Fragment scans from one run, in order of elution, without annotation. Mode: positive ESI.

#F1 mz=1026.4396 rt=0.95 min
+++ (above 30% of base peak): 449.148 522.238 897.288 1026.441
++ (10-30%): 393.084 505.211
+ (below 10%): 466.174 897.363 953.340 953.369 966.176 1009.406

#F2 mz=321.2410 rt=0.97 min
+++ (above 30% of base peak): 239.131 321.244
+ (below 10%): 163.106 195.037 241.192 243.180 257.141 280.120 280.159 303.240 304.174

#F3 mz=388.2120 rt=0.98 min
+++ (above 30% of base peak): 175.015 315.136 371.197 388.213
++ (10-30%): 335.303 371.227
+ (below 10%): 116.968 126.019 190.190 196.042 218.138 335.291 370.201

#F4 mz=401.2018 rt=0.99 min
+++ (above 30% of base peak): 59.065 341.120
++ (10-30%): 59.079 240.132 289.075 300.167
+ (below 10%): 59.087 83.052 149.026 239.131

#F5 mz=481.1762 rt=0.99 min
+++ (above 30% of base peak): 425.114 481.174
++ (10-30%): 195.041 369.054
+ (below 10%): 83.050 165.030 181.025 181.035 227.047 257.058 283.104 313.126 369.189 408.094

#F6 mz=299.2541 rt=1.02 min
+++ (above 30% of base peak): 281.247
++ (10-30%): 130.938 187.000 239.132 245.227 263.238 299.258
+ (below 10%): 57.073 71.090 81.071 95.087 97.102 109.102 123.119 217.015 239.001 243.066 253.252

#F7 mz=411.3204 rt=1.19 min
+++ (above 30% of base peak): 217.017
+ (below 10%): 84.047 129.065 130.049 147.076 149.022 150.026 217.056 393.269 393.307 394.236 394.296

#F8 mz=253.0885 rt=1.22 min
+++ (above 30% of base peak): 59.064 116.968 195.035
+ (below 10%): 88.937 114.953 134.979 152.990 253.088

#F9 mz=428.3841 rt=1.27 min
+++ (above 30% of base peak): 116.968 195.036
++ (10-30%): 59.063 233.999
+ (below 10%): 134.978 156.138 285.124 316.192 392.279 410.215

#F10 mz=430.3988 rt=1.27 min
+++ (above 30% of base peak): 59.063 366.296 430.396
++ (10-30%): 59.076 166.053 195.039 219.050 394.276
+ (below 10%): 69.073 121.098 150.064 371.284

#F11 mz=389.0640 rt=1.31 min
+++ (above 30% of base peak): 116.968 195.036
++ (10-30%): 371.056
+ (below 10%): 134.978 152.990 389.065

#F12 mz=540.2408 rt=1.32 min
+++ (above 30% of base peak): 479.186
++ (10-30%): 343.198 540.243
+ (below 10%): 192.966 497.209

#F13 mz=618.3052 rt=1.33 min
+++ (above 30% of base peak): 618.309
++ (10-30%): 502.262 558.295
+ (below 10%): 104.107 162.946 184.073 195.040 282.029 282.045 319.198 320.056 424.279 439.194 443.188 455.186 499.225 502.286 582.281

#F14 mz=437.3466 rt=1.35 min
+++ (above 30% of base peak): 437.348
++ (10-30%): 59.063 377.289
+ (below 10%): 59.071 148.104 149.025 195.038 199.150 317.023

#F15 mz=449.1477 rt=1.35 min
+++ (above 30% of base peak): 393.087 449.144
++ (10-30%): 337.020
+ (below 10%): 57.073 151.014 163.016 254.999

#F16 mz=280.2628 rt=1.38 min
+++ (above 30% of base peak): 149.023 202.047 238.153 280.261
++ (10-30%): 127.083 150.023 196.161
+ (below 10%): 67.058 98.977 105.075 150.038 159.040 162.945 178.096 197.119 201.042 207.170 263.236

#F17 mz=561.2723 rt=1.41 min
+++ (above 30% of base peak): 395.101 451.165 561.274
+ (below 10%): 165.030 297.128 307.277 339.039 367.280

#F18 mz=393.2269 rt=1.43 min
+++ (above 30% of base peak): 149.022 376.261
++ (10-30%): 167.035 333.195 393.221
+ (below 10%): 71.089 115.076 116.974 167.049 195.036 197.039 199.038 199.138 251.180 279.159 311.214 358.242 375.297

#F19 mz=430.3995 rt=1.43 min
+++ (above 30% of base peak): 59.064 430.399
++ (10-30%): 389.188
+ (below 10%): 59.088 120.090 145.103 151.075 166.089 195.034 236.098 257.210 267.161 268.161 268.172 269.167 286.196 384.319

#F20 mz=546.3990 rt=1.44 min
+++ (above 30% of base peak): 184.073 529.372 546.399
+ (below 10%): 89.061 121.066 133.087 165.089 209.115 247.202 291.235 317.179 318.180 335.255 335.281 403.229 426.224 486.271 528.344

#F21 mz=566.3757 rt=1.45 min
+++ (above 30% of base peak): 195.035
++ (10-30%): 116.968 371.056 372.056 566.378
+ (below 10%): 114.951 196.037 268.941 329.014 330.008 354.055 490.364 505.182 505.211 507.270 548.381 549.278

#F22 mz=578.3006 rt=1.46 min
+++ (above 30% of base peak): 451.162 561.272 578.309
++ (10-30%): 395.097 479.184 518.324 518.350 518.377 520.347
+ (below 10%): 165.033 195.032 350.065 390.279 437.267 535.257 536.367 537.331 561.315

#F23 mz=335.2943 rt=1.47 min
+++ (above 30% of base peak): 317.177 335.294
++ (10-30%): 318.272
+ (below 10%): 55.058 67.056 81.074 109.104 123.116 133.099 135.120 137.132 169.081 225.041 232.984 252.140

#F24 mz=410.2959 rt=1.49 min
+++ (above 30% of base peak): 149.022 267.164 268.166
++ (10-30%): 167.032 309.193 350.169 393.229 393.317
+ (below 10%): 57.073 71.089 115.076 261.146 279.156 286.179 308.184 309.174 328.189 392.279

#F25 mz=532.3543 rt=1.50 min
+++ (above 30% of base peak): 391.273 435.372 452.396 515.300
++ (10-30%): 133.086 203.177 239.151 389.267 491.167 515.355
+ (below 10%): 89.065 185.082 194.046 195.042 271.240 390.274 412.180 452.425

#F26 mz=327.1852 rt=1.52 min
+++ (above 30% of base peak): 267.161
++ (10-30%): 268.170 285.173
+ (below 10%): 98.979 98.985 119.082 152.060 153.076 174.991 228.099 251.048 267.195 268.141 291.273 309.275

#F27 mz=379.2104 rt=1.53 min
+++ (above 30% of base peak): 149.022
++ (10-30%): 249.076 318.187 319.184
+ (below 10%): 55.056 59.063 71.087 73.072 101.059 113.134 119.070 121.025 195.043 253.161 258.958 261.147 319.209 362.296

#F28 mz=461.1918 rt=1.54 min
+++ (above 30% of base peak): 232.980 461.193
+ (below 10%): 146.871 148.889 233.004

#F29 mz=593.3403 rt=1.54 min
+++ (above 30% of base peak): 533.184 593.340
++ (10-30%): 399.233 534.266
+ (below 10%): 184.069 195.040 273.975 401.197 435.140 533.108 533.211 534.293 552.209

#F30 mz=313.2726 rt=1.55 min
+++ (above 30% of base peak): 91.056 149.024 205.082
++ (10-30%): 91.067 118.088 212.096 253.189
+ (below 10%): 69.073 116.968 119.089 119.103 217.198 253.241 295.219

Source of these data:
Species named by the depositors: Homo sapiens/Rattus norvegicus
Method: QTOF positive mode
Title: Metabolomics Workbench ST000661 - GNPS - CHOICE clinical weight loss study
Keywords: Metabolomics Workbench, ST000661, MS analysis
